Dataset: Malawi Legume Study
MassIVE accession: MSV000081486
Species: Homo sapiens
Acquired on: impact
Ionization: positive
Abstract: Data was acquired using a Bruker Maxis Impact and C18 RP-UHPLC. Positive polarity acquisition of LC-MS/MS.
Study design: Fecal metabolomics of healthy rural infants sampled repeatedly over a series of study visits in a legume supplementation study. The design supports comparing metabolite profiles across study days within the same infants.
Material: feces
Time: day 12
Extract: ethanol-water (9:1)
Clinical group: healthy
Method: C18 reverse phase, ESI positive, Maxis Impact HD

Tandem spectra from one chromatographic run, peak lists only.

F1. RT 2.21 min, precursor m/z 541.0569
n|mass|relative abundance
1|83.011|9
2|101.071|5
3|156.010|23
4|156.043|5
5|225.016|7
6|259.088|6
7|262.054|6
8|271.033|100
9|272.025|7
10|273.031|18
11|302.941|7
12|304.926|5
13|326.982|5
14|340.029|6
15|372.017|6
16|374.136|5
17|399.070|6
18|399.169|5
19|400.224|6
20|426.941|6
21|441.200|7
22|446.539|12
23|451.464|7
24|473.964|6
25|515.328|6
26|537.248|6
27|538.350|6
28|539.112|5

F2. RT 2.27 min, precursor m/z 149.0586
n|mass|relative abundance
1|80.994|3
2|105.033|17
3|130.040|3
4|149.060|100

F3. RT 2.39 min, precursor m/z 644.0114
n|mass|relative abundance
1|140.067|13
2|181.082|9
3|203.031|9
4|213.107|7
5|227.027|9
6|281.124|10
7|296.997|7
8|300.181|7
9|312.845|8
10|360.223|7
11|363.659|10
12|401.030|8
13|403.056|9
14|423.011|8
15|424.025|9
16|428.025|9
17|450.046|8
18|482.419|10
19|493.127|7
20|494.564|11
21|516.580|11
22|517.119|8
23|520.478|7
24|523.921|9
25|532.135|12
26|572.169|8
27|602.040|11
28|644.010|100

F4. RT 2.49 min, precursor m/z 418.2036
n|mass|relative abundance
1|123.042|42
2|127.140|12
3|137.058|20
4|149.060|11
5|159.095|11
6|160.112|8
7|164.988|9
8|165.054|24
9|167.031|11
10|172.065|9
11|228.928|8
12|235.145|16
13|236.126|100
14|253.151|98
15|254.158|12
16|263.937|7
17|272.901|8
18|276.107|8
19|320.941|9
20|321.017|10
21|324.250|9
22|325.778|8
23|348.743|10
24|355.222|7
25|358.063|7
26|387.475|12
27|416.183|11
28|418.207|59

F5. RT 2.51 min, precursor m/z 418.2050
n|mass|relative abundance
1|123.014|6
2|123.043|64
3|137.062|6
4|138.029|7
5|145.099|6
6|163.042|8
7|165.053|25
8|167.035|7
9|187.107|5
10|194.080|15
11|232.925|6
12|233.968|7
13|235.152|8
14|236.128|83
15|237.132|30
16|246.940|5
17|253.155|100
18|254.151|14
19|280.134|6
20|311.059|6
21|320.057|6
22|331.047|5
23|338.111|5
24|355.021|7
25|356.932|6
26|387.280|6
27|416.150|7
28|418.209|55

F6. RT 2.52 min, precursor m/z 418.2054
n|mass|relative abundance
1|121.989|11
2|123.044|24
3|165.045|9
4|166.049|12
5|207.998|9
6|211.066|7
7|219.999|10
8|232.072|8
9|236.128|71
10|236.171|9
11|237.127|15
12|251.141|10
13|253.088|8
14|253.155|100
15|285.240|8
16|286.065|8
17|291.993|8
18|307.029|9
19|334.995|7
20|353.085|8
21|355.236|8
22|359.224|11
23|376.138|7
24|400.188|7
25|411.776|8
26|416.025|7
27|416.381|7
28|418.206|36

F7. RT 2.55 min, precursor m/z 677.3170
n|mass|relative abundance
1|137.078|9
2|195.112|9
3|222.086|8
4|300.885|10
5|301.105|7
6|304.829|7
7|306.170|9
8|332.166|10
9|334.147|10
10|336.851|7
11|337.103|86
12|338.128|13
13|352.342|8
14|365.065|9
15|365.134|100
16|366.142|13
17|366.960|8
18|385.192|9
19|419.052|7
20|448.512|8
21|455.989|15
22|480.778|7
23|486.140|9
24|487.709|8
25|546.155|17
26|595.119|9
27|597.529|8
28|677.316|29

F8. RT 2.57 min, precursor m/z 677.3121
n|mass|relative abundance
1|136.077|8
2|137.079|9
3|149.062|8
4|181.096|8
5|244.077|10
6|284.916|7
7|335.058|11
8|337.106|100
9|338.111|29
10|339.178|12
11|343.056|7
12|359.207|9
13|363.193|9
14|365.137|85
15|366.140|20
16|369.059|7
17|403.690|10
18|443.099|13
19|449.187|7
20|450.975|8
21|454.830|9
22|463.340|10
23|502.519|7
24|539.106|8
25|585.988|7
26|628.800|7
27|669.812|8
28|677.318|56

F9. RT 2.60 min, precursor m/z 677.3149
n|mass|relative abundance
1|91.056|10
2|129.102|16
3|136.083|9
4|171.100|9
5|179.101|10
6|198.099|10
7|198.168|12
8|297.080|10
9|337.106|69
10|346.964|11
11|351.950|10
12|365.139|100
13|365.789|9
14|366.143|42
15|367.077|9
16|379.122|15
17|415.070|9
18|426.980|11
19|452.501|11
20|459.007|10
21|489.025|9
22|498.113|9
23|524.212|9
24|553.682|10
25|560.197|10
26|603.789|10
27|627.773|10
28|677.313|80

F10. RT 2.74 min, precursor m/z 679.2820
n|mass|relative abundance
1|127.043|10
2|250.063|6
3|263.123|7
4|266.894|8
5|270.950|5
6|271.022|6
7|272.909|6
8|307.938|6
9|337.104|54
10|338.084|5
11|338.112|7
12|353.212|6
13|365.138|100
14|366.134|24
15|366.918|6
16|379.938|6
17|398.958|6
18|406.965|6
19|447.245|6
20|476.432|6
21|484.686|11
22|503.974|7
23|580.004|6
24|612.797|6
25|612.984|7
26|637.345|7
27|646.032|8
28|659.191|6

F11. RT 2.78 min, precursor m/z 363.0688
n|mass|relative abundance
1|95.049|42
2|106.038|38
3|140.078|62
4|144.056|40
5|164.080|42
6|175.034|53
7|199.066|40
8|201.077|62
9|207.064|40
10|209.029|100
11|217.039|87
12|229.041|73
13|231.113|36
14|235.045|64
15|245.066|69
16|264.945|47
17|273.141|44
18|286.972|44
19|312.042|47
20|316.956|64
21|326.202|49
22|328.106|62
23|337.025|51
24|361.199|51

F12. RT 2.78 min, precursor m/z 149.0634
n|mass|relative abundance
1|77.038|2
2|105.032|19
3|106.038|4
4|116.036|7
5|120.023|3
6|132.001|4
7|137.056|4
8|149.060|100

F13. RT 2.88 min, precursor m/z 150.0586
n|mass|relative abundance
1|95.049|19
2|105.034|100
3|106.042|28
4|138.031|21
5|140.032|27

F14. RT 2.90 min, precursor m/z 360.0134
n|mass|relative abundance
1|86.097|5
2|105.033|9
3|120.034|8
4|133.099|6
5|147.041|9
6|155.018|5
7|163.076|100
8|169.015|5
9|176.929|4
10|177.120|9
11|197.072|7
12|199.115|7
13|207.057|5
14|208.043|6
15|228.907|6
16|240.034|5
17|245.140|9
18|258.113|5
19|262.135|10
20|270.958|7
21|285.051|6
22|309.078|9
23|309.923|6
24|323.241|9
25|327.137|7
26|341.052|4
27|355.210|10

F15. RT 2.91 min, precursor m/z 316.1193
n|mass|relative abundance
1|77.026|1
2|77.039|2
3|95.054|2
4|105.034|13
5|106.042|1
6|119.011|1
7|120.925|2
8|149.030|4
9|149.060|100
10|150.064|15
11|151.062|1
12|159.971|1
13|162.057|2
14|183.097|2
15|196.973|2
16|225.065|1
17|236.077|1
18|272.037|1
19|290.035|1
20|296.992|1
21|297.694|1

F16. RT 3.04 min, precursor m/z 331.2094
n|mass|relative abundance
1|105.035|10
2|113.052|2
3|114.061|2
4|123.045|2
5|139.079|3
6|149.024|2
7|149.060|100
8|150.063|9
9|159.066|2
10|168.114|3
11|227.124|4
12|228.050|3
13|237.059|2
14|241.094|2
15|263.061|2
16|264.088|2
17|273.086|2
18|279.053|2
19|297.066|3
20|300.054|3
21|301.030|3
22|305.115|2
23|312.081|2
24|315.123|5
25|315.208|2
26|322.894|2
27|329.187|5
28|331.210|33

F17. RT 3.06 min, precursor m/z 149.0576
n|mass|relative abundance
1|105.033|14
2|107.015|5
3|108.001|3
4|109.991|2
5|119.995|2
6|120.019|2
7|121.065|4
8|122.004|4
9|122.021|3
10|130.086|3
11|132.004|3
12|139.027|2
13|149.059|100

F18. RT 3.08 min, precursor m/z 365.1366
n|mass|relative abundance
1|118.147|5
2|119.018|4
3|120.082|6
4|149.024|7
5|188.927|7
6|192.066|5
7|192.076|7
8|200.824|6
9|206.961|7
10|210.111|8
11|230.039|4
12|243.100|4
13|245.068|7
14|257.044|11
15|259.013|6
16|291.108|4
17|296.082|5
18|299.148|4
19|308.986|6
20|314.064|10
21|318.145|7
22|324.954|9
23|325.157|6
24|328.887|5
25|331.998|7
26|353.169|9
27|363.008|4
28|365.137|100

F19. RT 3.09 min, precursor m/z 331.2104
n|mass|relative abundance
1|76.033|2
2|105.035|11
3|113.129|2
4|122.062|2
5|136.915|2
6|149.059|100
7|150.064|6
8|174.100|2
9|175.955|3
10|177.131|2
11|193.157|2
12|211.137|3
13|216.139|1
14|239.232|2
15|240.268|2
16|241.965|2
17|251.119|2
18|268.145|2
19|269.991|2
20|270.267|2
21|290.963|2
22|291.091|3
23|311.292|2
24|313.074|2
25|320.152|3
26|328.305|2
27|329.203|12
28|331.211|67

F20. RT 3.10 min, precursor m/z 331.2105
n|mass|relative abundance
1|77.040|1
2|81.039|1
3|105.032|10
4|130.106|2
5|135.113|2
6|141.067|1
7|149.060|79
8|150.062|4
9|175.053|1
10|198.990|2
11|227.058|1
12|230.950|1
13|233.070|1
14|236.056|2
15|237.157|1
16|247.084|1
17|249.108|2
18|255.019|1
19|262.094|2
20|263.096|2
21|271.024|2
22|284.104|1
23|284.933|1
24|299.115|1
25|308.082|2
26|308.284|2
27|329.193|6
28|331.209|100

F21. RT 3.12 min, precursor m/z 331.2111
n|mass|relative abundance
1|105.033|7
2|107.065|2
3|139.044|1
4|147.044|2
5|149.060|90
6|150.020|2
7|150.043|2
8|150.065|12
9|150.103|1
10|153.092|2
11|157.074|2
12|171.079|2
13|175.116|1
14|176.940|1
15|180.103|2
16|210.764|1
17|233.012|2
18|242.910|1
19|243.143|2
20|255.125|2
21|270.899|1
22|283.940|2
23|304.044|2
24|308.893|2
25|317.236|1
26|329.035|2
27|329.190|7
28|331.209|100

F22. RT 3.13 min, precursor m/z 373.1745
n|mass|relative abundance
1|121.054|5
2|124.071|6
3|131.083|6
4|146.059|5
5|149.134|4
6|159.064|4
7|164.076|6
8|167.082|5
9|184.085|5
10|206.011|6
11|210.989|5
12|217.073|5
13|219.087|4
14|251.154|4
15|261.126|6
16|285.954|5
17|289.935|5
18|294.986|5
19|297.990|6
20|302.101|4
21|317.116|7
22|334.021|5
23|341.125|5
24|342.017|5
25|343.002|8
26|347.008|5
27|353.960|6
28|373.178|100

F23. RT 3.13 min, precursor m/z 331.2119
n|mass|relative abundance
1|85.108|2
2|87.043|2
3|105.033|4
4|107.035|2
5|110.850|2
6|121.092|2
7|123.046|2
8|126.095|3
9|149.060|100
10|150.058|8
11|165.125|2
12|174.035|2
13|215.024|3
14|236.965|2
15|244.978|3
16|259.106|2
17|262.074|2
18|263.074|2
19|269.968|2
20|280.118|3
21|289.205|2
22|301.150|2
23|304.117|2
24|317.943|2
25|319.126|2
26|329.191|11
27|329.298|2
28|331.210|79

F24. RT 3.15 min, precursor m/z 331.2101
n|mass|relative abundance
1|86.094|1
2|105.034|3
3|108.096|2
4|129.052|2
5|137.101|2
6|145.104|1
7|149.060|100
8|150.063|6
9|155.058|2
10|169.075|2
11|212.946|2
12|213.088|1
13|215.071|1
14|219.187|2
15|236.851|2
16|247.021|1
17|256.132|3
18|261.106|2
19|265.038|1
20|288.979|1
21|290.067|2
22|295.155|3
23|308.936|2
24|311.192|1
25|314.166|1
26|329.167|2
27|329.193|5
28|331.210|77

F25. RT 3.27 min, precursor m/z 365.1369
n|mass|relative abundance
1|124.072|4
2|134.016|5
3|144.077|4
4|149.029|6
5|173.126|5
6|177.025|5
7|182.120|5
8|185.163|6
9|188.978|5
10|191.114|4
11|224.126|4
12|226.957|4
13|231.884|7
14|234.132|5
15|237.127|6
16|243.052|5
17|243.104|11
18|249.007|5
19|253.196|3
20|254.098|4
21|278.943|5
22|304.987|4
23|318.182|4
24|326.119|4
25|326.157|4
26|339.215|7
27|342.940|4
28|365.141|100

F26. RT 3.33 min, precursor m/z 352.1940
n|mass|relative abundance
1|84.054|4
2|90.980|5
3|93.998|9
4|95.938|6
5|97.085|6
6|107.087|5
7|122.059|6
8|124.073|12
9|136.075|21
10|137.064|5
11|137.080|6
12|139.116|6
13|140.070|5
14|164.072|76
15|164.912|4
16|165.076|12
17|167.063|5
18|182.082|100
19|183.083|14
20|184.943|4
21|193.073|5
22|223.093|5
23|226.052|13
24|227.052|8
25|233.029|4
26|234.056|4
27|302.107|5
28|320.065|5

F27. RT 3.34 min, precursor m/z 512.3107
n|mass|relative abundance
1|84.082|7
2|112.075|8
3|125.116|6
4|139.011|6
5|166.070|7
6|182.103|6
7|201.169|8
8|251.135|6
9|258.921|6
10|350.717|8
11|365.130|11
12|396.331|10
13|405.211|8
14|414.330|6
15|415.342|9
16|418.029|6
17|422.186|6
18|448.905|9
19|462.261|9
20|467.716|7
21|494.291|100
22|495.296|39
23|496.298|11
24|509.148|6
25|509.269|6
26|510.201|10
27|510.285|8
28|512.312|7

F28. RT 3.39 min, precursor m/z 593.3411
n|mass|relative abundance
1|177.106|8
2|281.145|9
3|285.160|14
4|313.096|9
5|323.997|8
6|328.089|10
7|343.169|81
8|344.171|100
9|345.063|7
10|345.181|25
11|346.186|16
12|363.707|8
13|373.957|8
14|423.220|8
15|429.434|8
16|437.016|7
17|467.076|9
18|468.250|17
19|469.259|9
20|470.279|12
21|489.079|7
22|515.149|7
23|537.182|9
24|552.159|8
25|554.265|9
26|591.258|9
27|591.321|40
28|593.338|69

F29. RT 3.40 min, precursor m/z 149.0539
n|mass|relative abundance
1|84.045|14
2|92.899|9
3|93.068|14
4|105.033|100
5|105.069|10
6|106.037|18
7|126.975|15
8|128.987|10
9|135.049|14

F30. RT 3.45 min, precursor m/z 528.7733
n|mass|relative abundance
1|147.118|8
2|161.134|8
3|168.136|8
4|173.097|18
5|178.058|10
6|227.170|9
7|241.073|7
8|255.036|8
9|269.036|9
10|281.990|8
11|297.181|9
12|321.209|8
13|326.118|8
14|352.220|10
15|353.185|7
16|377.973|9
17|408.807|8
18|416.352|15
19|457.147|9
20|457.203|12
21|480.555|8
22|511.401|8
23|512.920|8
24|519.123|8
25|520.263|11
26|524.970|8
27|525.770|8
28|528.770|100
